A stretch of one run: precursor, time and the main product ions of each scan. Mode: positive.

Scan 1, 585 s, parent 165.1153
124.0866   1.000
125.0685   0.107
147.0976   0.107
83.0598   0.054
84.0454   0.054
148.0875   0.047
102.0518   0.035

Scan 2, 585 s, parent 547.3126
479.3233   1.000
545.3688   0.319
480.3292   0.219
311.1326   0.108
87.0431   0.100
211.0420   0.092
184.8924   0.083
479.1739   0.078
81.0319   0.075
222.8882   0.075
267.1315   0.072
169.0243   0.069
327.3447   0.069
381.9289   0.069
394.8905   0.069
218.0501   0.067
331.1223   0.067
207.1850   0.064
213.1019   0.061
227.9254   0.061
458.3538   0.061
190.9044   0.058

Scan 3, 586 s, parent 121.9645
121.9663   1.000
83.0614   0.045
108.0664   0.025

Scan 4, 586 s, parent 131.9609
121.9665   1.000
116.0652   0.106
86.0948   0.084

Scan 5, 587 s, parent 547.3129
479.3252   1.000
547.3129   0.287
480.3297   0.246
311.1310   0.100
479.2792   0.097
124.9384   0.081
545.3636   0.081
211.0449   0.078
158.9667   0.062
87.0450   0.058
480.2690   0.056
545.4095   0.056
115.0654   0.055
213.9792   0.055
141.0760   0.053
545.5883   0.051
98.9873   0.050
203.1276   0.050
544.8891   0.050
189.0555   0.048
377.1578   0.045
259.0158   0.044

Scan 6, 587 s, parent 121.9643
121.9657   1.000
83.0597   0.073
114.1049   0.053

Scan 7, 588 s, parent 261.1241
234.0028   1.000
149.0894   0.688
208.1087   0.563
82.9445   0.542
190.1831   0.500
126.0238   0.479
245.1477   0.438
259.1495   0.438
147.0786   0.417
193.0217   0.417
80.9460   0.396
216.1227   0.396

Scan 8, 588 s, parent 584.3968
584.3992   1.000
582.8781   0.744
582.3674   0.494
558.0109   0.274
306.1191   0.262
581.2567   0.238
246.9813   0.214
581.4897   0.214
162.9006   0.208
282.2810   0.202
301.0168   0.197
331.9488   0.197
542.9658   0.197
81.0740   0.191
291.0808   0.191
149.1157   0.179
446.9879   0.179
481.3351   0.179
195.0118   0.167
336.8002   0.167
518.0358   0.167
293.1985   0.161

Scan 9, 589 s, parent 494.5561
457.3437   1.000
492.0933   0.678
319.1827   0.549
334.1573   0.516
358.9589   0.516
437.1953   0.500
238.0782   0.452
435.2804   0.452
190.0170   0.420
371.1479   0.420
475.1153   0.420
87.0444   0.403
90.9738   0.403
116.9947   0.403
354.9568   0.403
98.9774   0.387
423.1931   0.387
158.9597   0.371
362.0359   0.371
455.9680   0.371
83.0853   0.355
253.8226   0.355

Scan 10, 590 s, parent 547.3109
479.3253   1.000
480.3208   0.319
545.3942   0.160
545.3600   0.107
508.3581   0.071
479.2478   0.062
116.0640   0.059
258.1656   0.056
497.3273   0.055
298.3458   0.049
222.9817   0.047
152.0046   0.044
311.2925   0.043
481.3344   0.043
545.6989   0.040
405.0264   0.039
82.9441   0.037
98.9816   0.037
352.9832   0.037
407.9391   0.037
531.3102   0.037
120.9919   0.034

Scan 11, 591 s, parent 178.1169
91.0556   1.000
119.0483   0.964
109.0768   0.349
120.0885   0.326
162.0922   0.289
150.0633   0.265

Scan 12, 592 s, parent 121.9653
121.9653   1.000
105.0683   0.024

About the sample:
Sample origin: Homo sapiens
Instrument: maXis
Preparation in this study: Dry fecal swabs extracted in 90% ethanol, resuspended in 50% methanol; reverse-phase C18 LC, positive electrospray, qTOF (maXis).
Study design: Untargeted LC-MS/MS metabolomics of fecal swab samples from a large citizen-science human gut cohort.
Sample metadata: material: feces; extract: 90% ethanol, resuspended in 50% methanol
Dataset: AmericanGut3K dataset
